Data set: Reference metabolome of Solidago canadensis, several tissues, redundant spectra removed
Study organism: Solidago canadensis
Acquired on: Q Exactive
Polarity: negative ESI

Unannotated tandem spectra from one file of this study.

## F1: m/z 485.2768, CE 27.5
(59.013, 100.0) / (60.016, 1.0) / (69.574, 1.5)

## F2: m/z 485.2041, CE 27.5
(59.013, 41.1) / (71.013, 22.8) / (75.008, 13.7) / (85.028, 21.9) / (87.008, 9.2)
(113.024, 31.8) / (161.133, 10.9) / (249.062, 12.0) / (267.073, 100.0) / (485.203, 30.7)

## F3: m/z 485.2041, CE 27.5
(59.013, 29.9) / (71.013, 23.2) / (75.008, 12.3) / (85.028, 18.0) / (87.008, 9.7)
(113.024, 28.8) / (161.133, 9.5) / (249.062, 16.4) / (267.073, 100.0) / (485.203, 34.0)

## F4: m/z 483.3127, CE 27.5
(59.013, 0.6) / (437.308, 0.5) / (483.313, 100.0)

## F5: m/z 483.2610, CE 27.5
(59.013, 100.0) / (60.016, 1.1) / (61.987, 1.0) / (113.024, 1.0)

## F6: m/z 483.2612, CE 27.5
(59.013, 100.0) / (60.016, 1.2)

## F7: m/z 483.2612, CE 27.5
(59.013, 100.0) / (60.016, 1.3)

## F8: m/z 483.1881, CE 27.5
(59.013, 7.1) / (71.013, 5.0) / (85.028, 3.9) / (99.044, 100.0) / (100.047, 2.7)
(101.023, 2.6) / (113.024, 7.4) / (191.056, 2.4) / (383.136, 8.9) / (401.146, 4.2)

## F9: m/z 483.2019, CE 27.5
(59.013, 30.4) / (71.013, 17.0) / (93.034, 31.1) / (119.050, 19.3) / (145.029, 14.4)
(163.040, 25.1) / (173.045, 100.0) / (191.056, 26.0) / (337.094, 45.5) / (447.224, 14.8)

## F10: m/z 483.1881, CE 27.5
(59.013, 7.1) / (71.013, 5.0) / (85.028, 3.9) / (99.044, 100.0) / (100.047, 2.7)
(101.023, 2.6) / (113.024, 7.4) / (191.056, 2.4) / (383.136, 8.9) / (401.146, 4.2)

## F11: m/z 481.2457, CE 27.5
(59.013, 100.0) / (61.987, 3.6) / (78.958, 2.8) / (152.995, 5.4) / (243.030, 4.1)
(271.025, 4.9) / (300.028, 2.4) / (314.044, 7.9) / (315.051, 8.2) / (319.228, 3.6)

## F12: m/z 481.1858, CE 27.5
(59.013, 25.7) / (71.013, 21.6) / (101.023, 14.5) / (107.049, 28.0) / (151.040, 13.8)
(161.024, 13.6) / (185.118, 37.5) / (191.056, 13.4) / (445.209, 47.8) / (481.185, 100.0)

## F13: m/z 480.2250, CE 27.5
(59.013, 1.7) / (61.987, 100.0)

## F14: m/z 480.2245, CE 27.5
(59.013, 3.5) / (61.987, 100.0) / (99.044, 1.0) / (319.230, 1.0)

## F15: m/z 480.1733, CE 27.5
(59.013, 15.4) / (61.987, 100.0) / (71.013, 1.9) / (73.029, 1.1) / (101.023, 2.1)
(113.024, 1.2) / (191.057, 1.9) / (331.178, 1.7)

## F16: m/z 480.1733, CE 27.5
(59.013, 32.1) / (61.987, 100.0) / (71.013, 10.6) / (73.028, 11.2) / (83.013, 4.4)
(89.023, 4.4) / (101.023, 16.1) / (113.024, 5.7) / (161.045, 5.8) / (191.056, 6.9)

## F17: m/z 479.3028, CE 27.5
(59.013, 26.5) / (61.987, 100.0) / (78.958, 9.5) / (83.049, 32.1) / (101.060, 9.7)
(299.165, 10.1) / (317.212, 8.6) / (385.310, 8.6) / (419.282, 76.1) / (420.283, 13.1)

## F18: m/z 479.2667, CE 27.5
(59.013, 100.0) / (61.987, 39.7) / (70.090, 12.7) / (78.958, 29.1) / (87.008, 18.7)
(99.044, 54.2) / (113.023, 13.9) / (145.029, 23.5) / (152.996, 44.8) / (327.088, 14.5)

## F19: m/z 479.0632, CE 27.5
(59.013, 4.5) / (135.045, 7.0) / (179.035, 5.2) / (199.040, 7.1) / (227.035, 4.9)
(243.030, 7.1) / (271.025, 56.7) / (272.029, 4.5) / (299.020, 100.0) / (300.025, 12.8)

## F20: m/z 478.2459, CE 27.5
(59.013, 3.4) / (61.987, 100.0)

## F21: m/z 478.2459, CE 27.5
(59.013, 3.1) / (61.987, 100.0) / (455.966, 1.1)

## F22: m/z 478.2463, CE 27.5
(59.013, 3.1) / (61.987, 100.0) / (78.958, 34.4) / (96.969, 2.0) / (152.995, 7.1)
(171.006, 7.5)

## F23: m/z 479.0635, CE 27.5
(59.013, 7.2) / (71.013, 7.4) / (101.024, 5.3) / (135.045, 8.8) / (179.035, 5.8)
(199.040, 7.6) / (243.030, 7.7) / (271.025, 58.6) / (299.020, 100.0) / (300.026, 14.1)

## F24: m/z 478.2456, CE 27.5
(59.013, 99.7) / (60.016, 9.7) / (61.017, 12.9) / (61.987, 100.0) / (78.958, 6.7)
(99.044, 12.2) / (299.019, 9.1) / (336.226, 13.7) / (349.275, 6.6) / (418.268, 19.8)

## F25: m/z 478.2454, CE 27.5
(59.013, 15.0) / (61.017, 2.6) / (61.987, 20.4) / (78.958, 35.8) / (99.044, 2.8)
(152.995, 7.4) / (171.006, 6.8) / (281.249, 100.0) / (282.253, 10.4) / (418.269, 7.3)

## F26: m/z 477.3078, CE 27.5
(59.013, 56.5) / (71.013, 2.6) / (91.039, 2.2) / (99.044, 2.6) / (133.029, 28.1)
(135.044, 7.7) / (161.024, 100.0) / (162.027, 6.5) / (179.035, 4.6) / (343.250, 19.8)

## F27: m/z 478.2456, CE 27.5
(59.013, 12.8) / (60.016, 1.5) / (61.987, 100.0) / (99.044, 1.4) / (418.269, 1.8)

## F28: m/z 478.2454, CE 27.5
(59.013, 7.9) / (61.987, 100.0) / (78.958, 1.2) / (99.044, 1.7) / (293.213, 1.0)
(418.266, 1.6)

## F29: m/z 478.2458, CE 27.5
(59.013, 5.7) / (61.987, 100.0) / (78.958, 2.1) / (99.044, 8.8) / (100.048, 1.6)
(418.266, 1.8)

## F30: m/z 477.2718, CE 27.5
(59.013, 100.0) / (60.016, 1.2)

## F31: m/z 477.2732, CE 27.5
(59.013, 100.0) / (60.016, 1.3) / (71.013, 3.3) / (75.008, 1.1) / (85.029, 2.2)
(87.008, 1.0) / (89.023, 1.3) / (101.024, 1.0) / (113.024, 2.6) / (267.073, 1.1)

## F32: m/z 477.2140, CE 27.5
(59.013, 1.6) / (71.013, 1.7) / (85.028, 1.3) / (132.021, 1.4) / (133.029, 32.8)
(135.044, 9.3) / (161.024, 100.0) / (162.027, 5.6) / (179.035, 6.8) / (477.214, 57.7)

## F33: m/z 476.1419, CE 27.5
(57.033, 13.6) / (59.013, 100.0) / (61.987, 62.3) / (71.013, 36.4) / (73.028, 33.9)
(83.013, 10.6) / (99.044, 16.6) / (101.023, 35.3) / (113.024, 15.5) / (133.029, 20.5)

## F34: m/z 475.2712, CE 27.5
(59.013, 100.0) / (60.016, 1.1) / (61.987, 8.9) / (99.044, 10.6) / (152.996, 1.5)
(174.992, 4.1) / (217.003, 17.8) / (218.006, 1.9) / (219.978, 4.9) / (415.249, 8.2)

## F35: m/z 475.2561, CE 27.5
(59.013, 100.0) / (60.016, 1.3) / (145.029, 1.3)

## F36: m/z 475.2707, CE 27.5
(59.013, 100.0) / (60.016, 1.0) / (78.958, 7.5) / (99.044, 3.0) / (152.996, 1.2)
(171.007, 1.6) / (415.249, 3.1) / (475.269, 4.4)

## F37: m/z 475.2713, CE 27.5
(59.013, 100.0) / (60.016, 1.0) / (99.044, 4.8) / (415.250, 4.4)

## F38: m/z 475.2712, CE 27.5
(59.013, 23.0) / (78.958, 46.3) / (99.044, 46.6) / (121.065, 37.6) / (271.207, 6.6)
(289.218, 7.3) / (315.196, 8.2) / (415.250, 100.0) / (416.254, 18.6) / (475.267, 25.9)

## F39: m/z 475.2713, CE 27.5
(59.013, 100.0) / (60.016, 1.3) / (99.044, 2.1) / (415.249, 1.9)

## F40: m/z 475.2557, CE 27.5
(59.013, 100.0) / (61.987, 8.9) / (71.013, 35.6) / (73.028, 42.4) / (83.013, 12.5)
(85.028, 6.3) / (89.023, 8.9) / (101.023, 39.9) / (113.024, 19.3) / (161.045, 9.7)

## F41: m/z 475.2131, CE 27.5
(59.013, 71.6) / (93.034, 19.2) / (115.920, 17.3) / (137.024, 26.0) / (155.082, 23.4)
(165.067, 18.5) / (183.077, 34.4) / (191.056, 25.2) / (227.067, 100.0) / (475.212, 93.4)

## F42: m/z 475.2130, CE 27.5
(59.013, 100.0) / (71.013, 18.0) / (101.024, 14.5) / (140.071, 10.4) / (155.082, 16.9)
(165.067, 13.5) / (183.077, 26.0) / (191.056, 11.9) / (227.067, 68.1) / (415.235, 12.9)

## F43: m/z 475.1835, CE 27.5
(59.013, 60.8) / (71.013, 24.3) / (75.008, 15.4) / (85.028, 26.1) / (99.008, 10.1)
(113.024, 36.4) / (225.113, 13.6) / (249.062, 10.1) / (267.073, 64.2) / (475.183, 100.0)

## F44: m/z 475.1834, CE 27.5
(57.033, 14.0) / (59.013, 38.5) / (71.013, 26.3) / (75.008, 13.6) / (85.028, 21.2)
(113.024, 24.9) / (225.113, 18.1) / (249.062, 13.5) / (267.073, 38.2) / (475.182, 100.0)

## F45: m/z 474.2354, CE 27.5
(59.013, 81.2) / (71.013, 57.0) / (85.028, 36.6) / (89.023, 24.2) / (101.023, 26.0)
(113.024, 37.0) / (115.076, 22.9) / (191.056, 51.1) / (267.073, 37.5) / (474.236, 100.0)

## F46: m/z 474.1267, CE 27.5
(59.013, 12.2) / (61.987, 100.0) / (85.028, 3.6) / (93.034, 4.1) / (137.024, 4.4)
(148.052, 23.3) / (163.076, 33.1) / (164.079, 1.7) / (191.056, 31.2) / (415.235, 1.4)

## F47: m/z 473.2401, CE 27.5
(57.033, 1.7) / (59.013, 100.0) / (60.016, 1.2) / (71.013, 1.7) / (99.044, 1.3)
(101.024, 1.8) / (113.024, 1.1) / (125.024, 1.0) / (163.039, 1.1)

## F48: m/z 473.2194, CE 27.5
(59.013, 100.0) / (60.016, 1.5)

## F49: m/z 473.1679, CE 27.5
(59.013, 36.3) / (71.013, 32.1) / (75.008, 22.1) / (85.028, 32.5) / (113.024, 45.0)
(179.107, 17.1) / (249.062, 30.8) / (267.073, 100.0) / (429.177, 45.7) / (473.167, 45.0)

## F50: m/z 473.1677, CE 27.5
(59.013, 33.6) / (71.013, 28.3) / (75.008, 18.7) / (85.028, 30.6) / (113.024, 40.1)
(179.108, 13.7) / (249.062, 26.1) / (267.073, 100.0) / (429.178, 45.6) / (473.167, 37.9)

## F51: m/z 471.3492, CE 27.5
(471.349, 100.0)

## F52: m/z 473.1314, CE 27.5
(59.013, 11.4) / (71.013, 3.7) / (134.037, 5.9) / (135.045, 100.0) / (136.048, 4.8)
(179.035, 94.4) / (180.038, 5.6) / (311.114, 3.5) / (341.088, 7.2) / (473.131, 68.3)

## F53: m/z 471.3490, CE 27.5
(59.012, 0.7) / (423.328, 0.6) / (471.349, 100.0)

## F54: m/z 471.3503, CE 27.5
(59.013, 0.5) / (60.992, 3.1) / (99.044, 1.0) / (241.218, 0.5) / (391.299, 0.6)
(407.333, 3.5) / (425.335, 3.2) / (433.261, 1.7) / (471.349, 100.0)

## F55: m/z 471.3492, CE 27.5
(59.013, 0.8) / (471.349, 100.0)

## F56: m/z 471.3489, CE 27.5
(59.013, 0.9) / (471.349, 100.0)

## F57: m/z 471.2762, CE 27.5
(132.021, 7.7) / (133.029, 14.5) / (134.037, 14.4) / (160.016, 48.3) / (161.024, 9.8)
(175.040, 100.0) / (176.043, 5.6) / (193.051, 7.1) / (295.229, 10.4) / (471.276, 56.7)

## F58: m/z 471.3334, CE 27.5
(59.013, 100.0) / (60.016, 1.1)

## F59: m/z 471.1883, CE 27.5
(57.033, 38.5) / (59.013, 63.9) / (71.013, 61.3) / (85.028, 57.0) / (113.024, 77.4)
(163.112, 92.9) / (207.103, 32.4) / (263.078, 49.5) / (281.088, 100.0) / (471.185, 66.5)

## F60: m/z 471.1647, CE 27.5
(59.013, 100.0) / (71.013, 2.4) / (78.958, 66.2) / (96.959, 4.3) / (96.969, 33.2)
(191.056, 4.1) / (249.090, 9.2) / (411.144, 85.2) / (412.146, 9.3) / (471.162, 2.7)

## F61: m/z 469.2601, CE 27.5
(132.021, 8.7) / (133.029, 9.7) / (134.037, 29.7) / (135.044, 11.4) / (160.016, 45.6)
(175.040, 100.0) / (193.050, 18.4) / (255.233, 17.1) / (451.249, 9.7) / (469.260, 42.2)

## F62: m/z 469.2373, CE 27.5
(59.013, 17.1) / (99.044, 7.2) / (152.995, 7.7) / (241.217, 60.7) / (242.221, 5.5)
(407.297, 4.9) / (423.328, 100.0) / (424.331, 14.2) / (433.260, 38.6) / (434.264, 7.3)

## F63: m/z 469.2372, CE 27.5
(53.986, 44.4) / (59.013, 100.0) / (61.987, 65.7) / (76.898, 41.3) / (217.867, 41.8)
(367.100, 44.6)

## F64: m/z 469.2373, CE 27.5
(59.013, 21.7) / (61.987, 25.0) / (69.917, 83.3) / (99.044, 15.0) / (120.868, 13.3)
(143.027, 18.3) / (407.297, 53.4) / (423.292, 30.0) / (425.307, 100.0)

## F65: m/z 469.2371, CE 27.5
(59.013, 7.3) / (61.987, 8.5) / (78.958, 12.7) / (99.044, 41.0) / (152.995, 14.7)
(241.217, 61.4) / (279.232, 6.8) / (299.225, 5.4) / (433.260, 100.0) / (434.261, 16.5)

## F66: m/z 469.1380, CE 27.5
(57.033, 15.5) / (59.013, 6.0) / (93.034, 4.7) / (99.044, 5.1) / (101.023, 6.4)
(119.049, 84.1) / (163.040, 100.0) / (164.043, 4.4) / (191.056, 13.4) / (325.094, 11.2)

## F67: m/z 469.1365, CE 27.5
(59.013, 10.2) / (71.013, 9.6) / (89.023, 9.1) / (93.034, 17.3) / (96.959, 9.4)
(173.045, 32.2) / (191.056, 22.0) / (323.099, 100.0) / (324.103, 8.2) / (469.136, 17.8)

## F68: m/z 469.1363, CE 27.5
(59.013, 11.4) / (71.013, 10.5) / (89.023, 10.3) / (93.034, 14.7) / (119.049, 5.0)
(173.045, 32.4) / (191.056, 13.7) / (323.099, 100.0) / (324.103, 7.5) / (469.136, 4.0)

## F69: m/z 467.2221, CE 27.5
(59.013, 80.6) / (61.987, 100.0) / (93.034, 14.5) / (96.959, 24.6) / (173.046, 17.8)
(191.055, 20.7) / (241.077, 15.4) / (269.069, 19.3) / (389.166, 95.4) / (407.175, 42.5)

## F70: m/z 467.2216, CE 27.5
(59.013, 77.4) / (61.987, 37.3) / (70.044, 100.0) / (70.048, 49.1) / (169.123, 93.3)
(191.056, 33.1) / (211.133, 33.6) / (229.145, 49.5) / (280.157, 35.0) / (467.222, 97.1)

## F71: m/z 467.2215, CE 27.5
(59.013, 23.9) / (78.958, 17.2) / (96.969, 7.0) / (99.044, 18.4) / (145.029, 14.9)
(152.995, 21.9) / (239.202, 100.0) / (269.071, 11.7) / (407.175, 16.7) / (431.245, 11.9)

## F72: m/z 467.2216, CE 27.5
(59.013, 100.0) / (61.987, 30.4) / (71.013, 16.5) / (96.959, 14.0) / (99.044, 15.6)
(101.023, 16.9) / (125.024, 21.6) / (191.056, 14.2) / (407.182, 23.9) / (431.243, 24.3)

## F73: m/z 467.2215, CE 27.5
(59.013, 31.4) / (61.987, 17.5) / (69.969, 28.8) / (83.049, 10.9) / (99.044, 71.4)
(121.065, 11.3) / (152.995, 15.4) / (431.244, 100.0) / (432.246, 18.3) / (467.220, 10.7)

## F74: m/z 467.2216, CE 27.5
(59.013, 87.4) / (61.987, 100.0) / (69.936, 34.0) / (71.013, 17.9) / (85.028, 12.2)
(99.044, 13.7) / (101.023, 12.0) / (113.024, 13.5) / (161.024, 10.9) / (191.056, 10.1)

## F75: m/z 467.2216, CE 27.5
(59.013, 13.4) / (70.877, 8.2) / (78.958, 10.0) / (93.034, 7.6) / (99.044, 100.0)
(142.160, 5.5) / (145.029, 14.3) / (152.995, 11.2) / (413.235, 16.9) / (431.244, 8.1)

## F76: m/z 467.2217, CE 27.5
(59.013, 53.8) / (61.987, 30.6) / (78.958, 36.3) / (99.044, 25.9) / (147.029, 20.9)
(152.995, 30.3) / (191.056, 24.1) / (319.228, 47.7) / (431.246, 27.1) / (467.220, 100.0)

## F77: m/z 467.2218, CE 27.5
(59.013, 32.2) / (68.921, 12.4) / (69.984, 57.0) / (99.044, 12.5) / (467.220, 100.0)

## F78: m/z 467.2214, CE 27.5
(59.013, 100.0) / (61.987, 46.4) / (71.013, 19.2) / (75.008, 13.8) / (81.033, 18.8)
(99.044, 87.5) / (101.024, 18.3) / (121.065, 16.4) / (431.244, 69.3) / (432.249, 15.0)

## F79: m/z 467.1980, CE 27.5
(78.958, 87.1) / (93.034, 36.9) / (96.969, 74.0) / (134.037, 33.2) / (135.045, 8.3)
(173.045, 24.5) / (178.027, 9.5) / (191.056, 9.7) / (233.095, 100.0) / (293.104, 21.2)

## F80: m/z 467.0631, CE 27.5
(93.034, 17.4) / (151.003, 69.2) / (242.022, 25.4) / (243.030, 44.8) / (270.018, 26.4)
(271.025, 50.2) / (285.041, 29.5) / (313.036, 72.4) / (314.044, 100.0) / (315.050, 25.7)

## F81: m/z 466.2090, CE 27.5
(59.013, 4.4) / (61.987, 100.0) / (78.958, 2.0) / (87.008, 1.5) / (152.995, 2.9)
(161.024, 1.4) / (389.166, 1.6) / (407.178, 1.0) / (431.248, 1.4)

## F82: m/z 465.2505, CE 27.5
(59.013, 100.0) / (69.033, 2.0) / (72.992, 6.8) / (78.958, 2.9) / (99.044, 6.8)
(152.995, 2.8) / (333.208, 18.2) / (334.211, 3.1) / (405.229, 4.4) / (465.251, 13.5)

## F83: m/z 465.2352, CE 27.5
(59.013, 100.0) / (71.013, 9.1) / (89.023, 10.3) / (101.024, 5.5) / (119.034, 5.7)
(191.056, 5.8) / (192.012, 10.5) / (248.039, 16.7) / (292.029, 12.4) / (405.216, 5.1)

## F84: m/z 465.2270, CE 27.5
(59.013, 1.0) / (78.958, 53.5) / (96.969, 6.4) / (150.979, 1.4) / (152.995, 100.0)
(153.998, 1.9) / (171.006, 4.6) / (465.227, 24.0)

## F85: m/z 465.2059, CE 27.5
(57.033, 10.3) / (59.013, 61.0) / (69.033, 9.2) / (78.958, 34.5) / (87.008, 11.9)
(99.044, 100.0) / (152.995, 35.0) / (161.024, 19.5) / (249.186, 13.5) / (447.240, 8.8)

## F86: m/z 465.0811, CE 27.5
(59.012, 2.0) / (85.028, 4.5) / (93.034, 1.5) / (127.039, 1.3) / (161.024, 1.3)
(179.035, 1.9) / (191.056, 100.0) / (192.059, 4.3) / (353.088, 17.1) / (354.092, 1.8)

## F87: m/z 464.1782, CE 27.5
(59.013, 20.6) / (61.987, 100.0) / (71.013, 2.5) / (73.028, 1.3) / (85.029, 1.3)
(89.023, 1.3) / (101.024, 2.1) / (113.024, 1.6) / (257.130, 1.8) / (464.182, 4.4)

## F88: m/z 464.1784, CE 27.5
(59.013, 21.2) / (61.987, 100.0) / (71.013, 5.0) / (73.028, 3.3) / (83.013, 2.0)
(85.029, 1.8) / (89.023, 1.5) / (101.023, 5.3) / (113.024, 3.3) / (161.045, 1.8)

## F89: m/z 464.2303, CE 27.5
(59.013, 32.4) / (60.016, 4.8) / (61.017, 6.1) / (61.987, 100.0) / (87.044, 14.4)
(317.213, 4.8) / (335.223, 6.7) / (378.257, 7.9) / (404.238, 24.6) / (405.269, 27.7)

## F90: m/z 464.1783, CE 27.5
(59.013, 19.7) / (61.987, 100.0) / (71.013, 2.4) / (85.029, 1.3) / (93.034, 1.1)
(101.024, 1.1) / (113.024, 1.0) / (175.040, 1.0) / (191.056, 2.7) / (315.182, 1.2)

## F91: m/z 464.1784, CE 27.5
(59.013, 22.4) / (61.987, 100.0) / (71.013, 1.8) / (73.028, 1.1) / (85.028, 1.6)
(101.023, 1.7) / (113.024, 1.0) / (315.182, 2.0)

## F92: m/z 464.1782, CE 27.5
(59.013, 24.5) / (61.987, 100.0) / (71.013, 2.2) / (78.958, 1.8) / (101.023, 1.7)
(133.029, 4.1) / (152.996, 1.5) / (161.024, 9.8) / (315.182, 3.7) / (357.192, 4.1)

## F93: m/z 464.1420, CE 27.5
(59.013, 2.5) / (61.987, 100.0) / (71.013, 1.7) / (85.029, 1.0) / (96.959, 1.4)
(113.024, 1.0) / (191.056, 2.1) / (404.154, 1.7)

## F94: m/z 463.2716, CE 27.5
(59.013, 45.5) / (85.028, 100.0) / (87.008, 9.9) / (99.045, 14.9) / (121.029, 32.8)
(152.995, 8.8) / (217.003, 18.9) / (319.229, 13.6) / (403.251, 86.7) / (404.255, 14.6)

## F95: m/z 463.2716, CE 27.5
(59.013, 45.5) / (85.028, 100.0) / (87.008, 9.9) / (99.045, 14.9) / (121.029, 32.8)
(152.995, 8.8) / (217.003, 18.9) / (319.229, 13.6) / (403.251, 86.7) / (404.255, 14.6)

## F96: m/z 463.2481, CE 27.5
(59.013, 9.4) / (78.958, 10.0) / (110.984, 6.4) / (171.102, 30.1) / (185.022, 8.7)
(277.218, 32.7) / (295.228, 100.0) / (296.232, 11.0) / (300.028, 5.2) / (463.248, 21.3)

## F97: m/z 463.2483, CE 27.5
(78.958, 9.0) / (110.984, 5.8) / (185.022, 6.1) / (194.988, 9.6) / (195.139, 14.0)
(266.221, 8.8) / (277.218, 15.8) / (295.228, 100.0) / (296.232, 10.8) / (463.248, 19.6)

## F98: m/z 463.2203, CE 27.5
(59.013, 8.9) / (71.013, 6.3) / (83.049, 4.8) / (89.023, 5.8) / (101.023, 5.5)
(209.118, 100.0) / (210.122, 6.9) / (227.129, 17.9) / (253.093, 14.1) / (463.218, 4.2)

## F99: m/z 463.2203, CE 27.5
(59.013, 9.8) / (71.013, 7.2) / (83.049, 4.8) / (89.023, 6.9) / (101.023, 6.2)
(191.056, 5.0) / (209.118, 100.0) / (210.122, 7.5) / (227.129, 17.3) / (253.093, 11.9)

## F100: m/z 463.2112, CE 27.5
(59.013, 14.3) / (78.958, 51.7) / (87.008, 4.3) / (96.969, 6.1) / (99.044, 10.8)
(152.995, 100.0) / (171.006, 4.7) / (271.025, 3.2) / (300.028, 5.2) / (301.035, 2.5)

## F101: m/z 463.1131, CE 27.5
(59.013, 5.7) / (78.958, 7.9) / (87.008, 1.0) / (149.000, 31.5) / (194.989, 100.0)
(195.991, 2.6) / (217.003, 2.5) / (265.219, 2.9) / (266.222, 1.0) / (463.113, 57.8)

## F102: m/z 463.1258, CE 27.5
(59.013, 34.0) / (71.013, 22.1) / (75.008, 18.6) / (85.028, 19.8) / (93.034, 100.0)
(113.024, 24.2) / (169.065, 14.5) / (213.056, 48.8) / (249.062, 94.4) / (463.126, 47.3)

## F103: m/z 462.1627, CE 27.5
(59.013, 28.8) / (61.987, 100.0) / (71.013, 2.8) / (227.035, 7.3) / (255.030, 11.9)
(283.026, 7.9) / (284.034, 8.1) / (285.042, 7.6) / (301.072, 5.6) / (355.177, 2.2)

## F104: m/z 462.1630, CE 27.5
(59.013, 26.9) / (61.987, 100.0) / (71.013, 2.4) / (227.035, 6.7) / (255.031, 8.0)
(283.025, 6.6) / (284.033, 6.3) / (285.041, 6.3) / (313.166, 2.5) / (355.177, 2.0)

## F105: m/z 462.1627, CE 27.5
(59.013, 26.9) / (61.987, 100.0) / (69.924, 1.4) / (71.013, 2.0) / (85.028, 1.6)
(101.023, 1.9) / (113.023, 1.4) / (271.024, 1.6) / (300.027, 2.6) / (313.166, 2.4)

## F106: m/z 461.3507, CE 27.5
(59.013, 100.0) / (60.016, 6.1) / (78.958, 5.6) / (99.044, 14.0) / (100.048, 4.9)
(279.233, 57.0) / (280.237, 7.6) / (293.249, 9.6) / (400.259, 5.4) / (401.261, 29.9)

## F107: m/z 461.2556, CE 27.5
(59.013, 100.0) / (71.049, 7.7) / (85.029, 9.5) / (87.008, 6.8) / (99.044, 19.8)
(125.024, 6.3) / (143.035, 7.0) / (191.056, 5.5) / (281.155, 9.5) / (293.213, 6.3)

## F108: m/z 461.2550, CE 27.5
(59.013, 12.7) / (71.013, 56.5) / (85.028, 61.2) / (95.013, 16.8) / (97.029, 10.3)
(112.016, 16.6) / (113.024, 88.9) / (299.202, 9.8) / (317.213, 66.4) / (461.256, 100.0)

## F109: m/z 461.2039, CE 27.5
(59.013, 22.3) / (71.013, 12.2) / (75.008, 13.8) / (85.028, 12.4) / (87.008, 7.3)
(99.008, 8.0) / (113.024, 16.7) / (211.134, 18.7) / (249.062, 20.5) / (461.204, 100.0)

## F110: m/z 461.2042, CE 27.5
(59.013, 16.4) / (71.013, 14.7) / (75.008, 17.9) / (85.028, 19.4) / (87.008, 6.9)
(99.008, 10.3) / (113.024, 20.5) / (211.134, 51.4) / (249.062, 21.7) / (461.204, 100.0)

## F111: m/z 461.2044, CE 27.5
(59.013, 29.3) / (71.013, 13.9) / (75.008, 17.0) / (85.029, 20.8) / (99.008, 9.8)
(113.024, 22.0) / (211.134, 21.4) / (249.062, 22.2) / (299.057, 8.4) / (461.204, 100.0)

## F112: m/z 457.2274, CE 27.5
(99.925, 5.8) / (100.933, 5.0) / (115.920, 100.0) / (116.920, 6.1) / (116.928, 6.0)
(132.923, 1.5) / (172.954, 4.3) / (457.226, 4.1)

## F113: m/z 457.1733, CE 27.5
(59.013, 100.0) / (71.013, 30.4) / (75.008, 13.4) / (85.028, 27.9) / (87.008, 10.1)
(89.023, 15.2) / (113.024, 40.2) / (191.056, 11.1) / (267.073, 98.3) / (457.173, 34.8)

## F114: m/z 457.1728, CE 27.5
(59.013, 76.6) / (71.013, 36.5) / (75.008, 20.6) / (85.028, 34.3) / (87.008, 13.8)
(113.024, 46.7) / (163.112, 18.7) / (249.062, 34.4) / (267.073, 100.0) / (457.172, 57.9)

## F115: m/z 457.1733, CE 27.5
(59.013, 100.0) / (71.013, 30.4) / (75.008, 13.4) / (85.028, 27.9) / (87.008, 10.1)
(89.023, 15.2) / (113.024, 40.2) / (191.056, 11.1) / (267.073, 98.3) / (457.173, 34.8)

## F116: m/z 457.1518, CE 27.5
(59.013, 20.9) / (117.034, 29.1) / (119.049, 13.5) / (143.050, 14.2) / (145.029, 100.0)
(146.032, 5.0) / (163.040, 9.6) / (187.040, 23.4) / (397.130, 7.7) / (457.151, 37.3)

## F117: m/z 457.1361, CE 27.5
(59.013, 13.6) / (109.065, 12.4) / (133.029, 28.4) / (135.044, 13.6) / (161.024, 100.0)
(179.035, 11.4) / (215.107, 9.0) / (281.067, 8.3) / (383.099, 79.6) / (384.102, 9.4)

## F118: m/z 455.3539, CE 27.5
(407.332, 1.1) / (455.354, 100.0)
